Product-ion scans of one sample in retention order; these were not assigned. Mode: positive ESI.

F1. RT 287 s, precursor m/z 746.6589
125.107: 6
126.110: 3
184.074: 10
360.323: 41
409.326: 100
584.565: 2
605.535: 3
728.568: 2
746.650: 15

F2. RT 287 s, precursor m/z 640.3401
223.051: 3
224.055: 2
272.208: 2
279.114: 2
280.118: 3
335.176: 2
336.179: 4
337.182: 3
454.123: 5
455.127: 6
509.182: 2
510.187: 14
511.189: 24
566.249: 7
567.252: 22
622.311: 7
623.312: 100
640.340: 16

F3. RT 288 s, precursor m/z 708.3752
88.077: 11
453.119: 1
509.181: 2
565.245: 1
621.306: 14
708.374: 100

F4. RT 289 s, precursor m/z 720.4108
83.087: 1
100.113: 14
509.181: 1
565.244: 1
605.548: 1
621.307: 10
718.104: 1
720.409: 100

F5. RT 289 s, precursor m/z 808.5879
184.072: 5
307.244: 3
317.225: 4
325.250: 7
335.233: 6
343.263: 4
353.244: 19
371.253: 20
389.268: 15
515.313: 3
533.298: 5
621.299: 8
623.496: 10
623.521: 5
629.505: 9
644.306: 3
748.267: 3
773.548: 100
790.557: 3
791.263: 11
791.557: 13
808.583: 83

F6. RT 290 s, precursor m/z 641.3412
455.128: 3
456.129: 3
510.191: 3
511.189: 10
512.192: 15
567.253: 5
568.253: 16
623.314: 6
624.317: 100
641.342: 16

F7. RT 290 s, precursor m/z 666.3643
335.174: 2
433.152: 3
509.183: 11
565.248: 7
621.309: 94
666.365: 100

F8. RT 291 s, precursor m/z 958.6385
335.178: 3
509.183: 10
565.244: 10
621.307: 100
958.635: 45

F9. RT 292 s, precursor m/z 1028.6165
408.374: 2
509.173: 5
509.203: 2
565.247: 11
621.308: 100
638.334: 37
643.276: 3
1028.612: 2
1028.625: 6

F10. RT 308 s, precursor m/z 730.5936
59.062: 7
149.131: 2
184.072: 14
339.291: 23
392.270: 3
392.296: 9
462.285: 3
536.464: 1
536.480: 2
589.468: 2
589.567: 5
631.555: 4
712.503: 1
712.525: 4
712.563: 10
712.625: 3
713.398: 1
730.604: 100

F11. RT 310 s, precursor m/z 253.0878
59.063: 39
88.938: 2
114.954: 2
116.968: 68
134.979: 5
152.990: 3
195.037: 100
253.089: 9

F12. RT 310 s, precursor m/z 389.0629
116.968: 30
134.978: 4
195.036: 100
371.054: 20
389.064: 6

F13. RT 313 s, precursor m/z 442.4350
59.063: 100
165.084: 2
384.315: 3
425.327: 2
442.438: 72

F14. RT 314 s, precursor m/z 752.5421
100.113: 3
119.085: 1
184.071: 13
239.242: 1
239.255: 1
385.285: 2
385.315: 2
501.362: 3
519.354: 3
519.385: 3
572.530: 1
653.435: 7
750.128: 4
752.532: 100

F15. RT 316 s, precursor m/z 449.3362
59.063: 100
116.967: 38
152.899: 3
195.037: 49
197.041: 15
237.236: 3
244.820: 7
255.004: 67
255.085: 10
262.830: 7
273.012: 11
330.931: 16
368.341: 16
372.977: 25
386.354: 21
388.976: 36
414.342: 30
414.379: 4
431.022: 80
449.331: 54

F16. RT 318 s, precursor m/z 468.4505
59.062: 60
59.088: 2
177.112: 3
180.175: 7
195.037: 4
274.018: 4
283.174: 13
380.388: 20
381.329: 1
450.426: 6
451.370: 7
451.456: 16
468.452: 100

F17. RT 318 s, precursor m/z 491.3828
59.063: 31
100.113: 8
195.039: 11
491.387: 100

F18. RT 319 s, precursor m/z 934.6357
219.175: 1
415.174: 11
471.236: 14
527.298: 23
563.225: 7
581.237: 13
583.360: 6
619.287: 8
637.298: 20
639.423: 6
675.351: 13
693.360: 28
731.413: 19
749.423: 42
787.473: 5
805.485: 15
843.535: 3
861.547: 5
899.594: 3
917.608: 2
931.636: 1
934.632: 100

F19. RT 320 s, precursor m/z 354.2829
57.078: 7
59.052: 14
87.043: 6
89.061: 1
100.116: 1
103.076: 48
119.067: 2
175.134: 38
195.036: 6
196.050: 6
233.983: 12
294.203: 13
337.231: 8
337.256: 4
354.284: 100

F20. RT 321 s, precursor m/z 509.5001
83.088: 4
100.114: 100
195.036: 47
410.388: 55
410.405: 34
492.291: 28

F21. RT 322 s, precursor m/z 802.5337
184.073: 16
590.455: 4
608.464: 100
784.581: 5
802.524: 61

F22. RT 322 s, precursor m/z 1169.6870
59.063: 2
195.036: 8
253.090: 35
975.659: 100

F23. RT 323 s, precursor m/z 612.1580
184.072: 10
185.083: 2
186.077: 2
207.033: 15
223.065: 32
281.051: 70
297.079: 39
299.064: 10
299.091: 2
355.069: 100
371.106: 6
373.084: 10
457.016: 9
459.004: 8
475.024: 5
487.052: 10
594.464: 10
595.135: 11
595.160: 3
612.162: 37

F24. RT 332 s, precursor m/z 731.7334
59.063: 12
184.074: 51
264.269: 11
265.271: 6
294.281: 5
331.337: 5
349.342: 12
366.373: 100
393.288: 4
474.458: 7
475.464: 4
492.471: 4
493.480: 18
516.485: 7
534.491: 4
655.532: 49
673.551: 14
696.550: 6
713.598: 4
714.559: 6
722.955: 5
731.743: 35

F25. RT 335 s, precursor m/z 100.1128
53.043: 4
55.057: 100
83.087: 65
100.114: 43

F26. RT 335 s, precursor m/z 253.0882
59.063: 41
88.938: 3
114.952: 3
116.968: 72
134.979: 5
152.988: 3
195.036: 100
253.088: 10

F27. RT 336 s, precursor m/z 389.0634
116.968: 29
134.979: 4
195.036: 100
371.053: 20
389.062: 6

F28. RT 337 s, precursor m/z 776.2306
147.066: 4
184.074: 5
223.065: 8
266.999: 10
281.050: 20
297.084: 8
341.018: 15
355.070: 45
371.100: 33
389.111: 2
429.089: 18
445.118: 23
503.103: 11
519.150: 5
589.497: 2
589.534: 2
590.516: 8
591.525: 20
593.470: 3
661.599: 4
741.190: 7
776.230: 100

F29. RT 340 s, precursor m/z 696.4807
119.085: 12
133.065: 3
279.122: 2
545.387: 8
553.506: 3
581.519: 6
581.554: 3
661.461: 3
679.458: 100
696.472: 31

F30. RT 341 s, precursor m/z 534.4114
70.068: 4
88.076: 45
195.033: 11
195.043: 3
195.060: 2
313.273: 7
340.231: 2
397.036: 5
427.100: 5
439.119: 29
517.327: 7
534.416: 100

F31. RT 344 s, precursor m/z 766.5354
184.073: 3
313.275: 2
577.520: 19
623.501: 100
625.522: 3
749.509: 10
766.531: 58

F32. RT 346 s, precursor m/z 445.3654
59.063: 5
71.089: 2
100.116: 8
109.109: 4
123.115: 3
125.136: 1
139.075: 7
139.089: 2
149.132: 1
175.143: 5
185.120: 2
189.122: 5
189.162: 4
195.037: 12
289.301: 11
289.313: 4
315.249: 3
341.001: 3
410.376: 9
427.364: 22
428.375: 10
445.362: 100

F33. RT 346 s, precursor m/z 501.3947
117.036: 30
135.043: 3
199.113: 7
341.295: 12
341.310: 27
354.980: 3
397.008: 2
397.038: 3
409.347: 10
427.361: 2
483.384: 100
501.397: 11

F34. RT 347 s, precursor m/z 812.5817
184.073: 7
339.291: 5
552.566: 2
599.501: 2
627.531: 100
671.502: 3
754.533: 34

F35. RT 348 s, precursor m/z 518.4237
117.036: 17
199.116: 4
217.125: 3
341.303: 36
409.349: 8
427.357: 2
483.383: 100
501.392: 23
518.421: 2

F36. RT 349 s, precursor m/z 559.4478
59.063: 100
195.032: 3

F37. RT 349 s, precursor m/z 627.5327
119.087: 1
133.099: 1
149.074: 1
203.178: 1
267.265: 1
269.226: 1
341.304: 16
378.372: 1
395.317: 1
420.380: 2
497.411: 16
609.459: 7
627.531: 100

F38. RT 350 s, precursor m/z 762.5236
184.073: 2
577.516: 100
621.484: 23
762.519: 56

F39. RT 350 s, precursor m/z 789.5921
265.252: 2
339.289: 2
352.283: 2
353.287: 2
603.530: 25
604.532: 100

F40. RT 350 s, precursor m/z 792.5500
184.074: 9
195.035: 2
265.249: 1
339.285: 4
352.289: 2
354.288: 1
447.289: 2
603.531: 5
604.533: 17
605.538: 26
606.537: 16
607.545: 47
649.515: 57
734.563: 5
739.526: 2
774.574: 1
775.525: 6
792.550: 100

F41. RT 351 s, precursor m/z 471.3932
71.085: 1
72.046: 1
78.038: 1
102.038: 1
120.049: 1
131.065: 3
149.074: 11
181.195: 1
323.329: 3
323.345: 1
352.355: 1
394.370: 27
394.399: 1
400.355: 1
453.420: 2
471.398: 100

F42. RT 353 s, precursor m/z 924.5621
184.073: 11
627.530: 5
730.536: 100
924.563: 28

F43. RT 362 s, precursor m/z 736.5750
184.073: 25
185.076: 1
573.479: 1
595.467: 2
595.540: 1
611.255: 1
734.237: 1
736.580: 100

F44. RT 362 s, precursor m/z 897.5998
184.073: 20
703.571: 100
897.598: 26

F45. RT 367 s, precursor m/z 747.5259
184.074: 15
185.078: 2
310.278: 2
311.275: 2
312.265: 2
339.289: 12
340.293: 14
360.267: 1
361.276: 1
362.243: 2
362.279: 2
363.249: 2
385.273: 4
386.273: 5
387.244: 1
409.252: 2
561.517: 1
606.496: 4
606.571: 1
729.560: 2
745.134: 1
747.524: 100

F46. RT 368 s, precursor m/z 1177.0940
369.351: 95
386.378: 4
404.388: 100
790.739: 42

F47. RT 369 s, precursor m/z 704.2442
125.000: 3
184.074: 100
185.077: 15
686.566: 3

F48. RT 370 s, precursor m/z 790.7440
184.073: 6
369.351: 100
386.378: 2
404.388: 33
603.533: 5
604.534: 7
605.543: 66
649.516: 40
732.552: 2

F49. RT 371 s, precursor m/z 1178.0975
369.351: 98
370.354: 48
386.376: 4
387.370: 4
404.387: 100
405.391: 53
790.739: 21
791.742: 39

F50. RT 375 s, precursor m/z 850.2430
184.073: 1
207.034: 1
223.062: 3
267.000: 6
281.052: 10
297.078: 3
297.096: 2
324.985: 1
341.018: 13
355.068: 42
371.101: 28
389.119: 2
415.035: 1
429.090: 16
445.118: 23
503.107: 6
519.133: 5
577.117: 3
763.450: 2
815.215: 13
815.243: 2
850.252: 100

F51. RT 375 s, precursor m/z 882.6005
184.072: 3
605.549: 100
865.572: 14
882.599: 32

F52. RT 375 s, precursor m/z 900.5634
184.073: 12
706.535: 100
732.551: 7
900.566: 29

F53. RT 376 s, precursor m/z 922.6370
264.269: 3
610.587: 6
628.601: 20
646.612: 5
728.523: 2
790.651: 100
807.655: 3
808.661: 35
870.616: 3
888.621: 67

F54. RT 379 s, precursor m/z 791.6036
605.549: 23
606.551: 100
733.556: 7

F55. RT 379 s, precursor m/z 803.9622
184.074: 41
339.285: 6
340.293: 6
341.313: 6
352.292: 4
355.321: 4
520.309: 7
587.535: 8
604.526: 4
605.546: 27
606.550: 100
618.557: 12
618.581: 3
623.598: 7
745.547: 8
782.573: 24
783.563: 12
783.582: 6
784.565: 3
785.600: 3
786.574: 4
787.563: 3

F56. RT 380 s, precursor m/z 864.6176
184.074: 11
679.564: 3
806.566: 100
864.617: 17

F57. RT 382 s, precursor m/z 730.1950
184.073: 100
185.076: 10
250.254: 3
262.253: 5
308.295: 16
532.511: 3
550.515: 4
589.496: 2
604.544: 3
711.577: 5
712.575: 11

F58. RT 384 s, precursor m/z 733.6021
86.099: 2
125.001: 5
184.074: 100
185.077: 35
731.203: 7

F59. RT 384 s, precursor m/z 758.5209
86.098: 4
125.001: 9
184.074: 100
184.851: 2
184.964: 7
185.169: 3
496.337: 4
502.327: 2
575.499: 3
756.135: 15

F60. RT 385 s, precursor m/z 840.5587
184.074: 12
655.562: 62
699.530: 100
782.563: 88
840.553: 82

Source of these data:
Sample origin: Mus musculus
Strain: BL6 (C57BL/6J)
Genotype: db/+ heterozygote
Time: 36 weeks of age
Method: QTOF positive mode
Treatment: high-fat diet (54% kcal lard)
Material: sciatic nerve
Dataset: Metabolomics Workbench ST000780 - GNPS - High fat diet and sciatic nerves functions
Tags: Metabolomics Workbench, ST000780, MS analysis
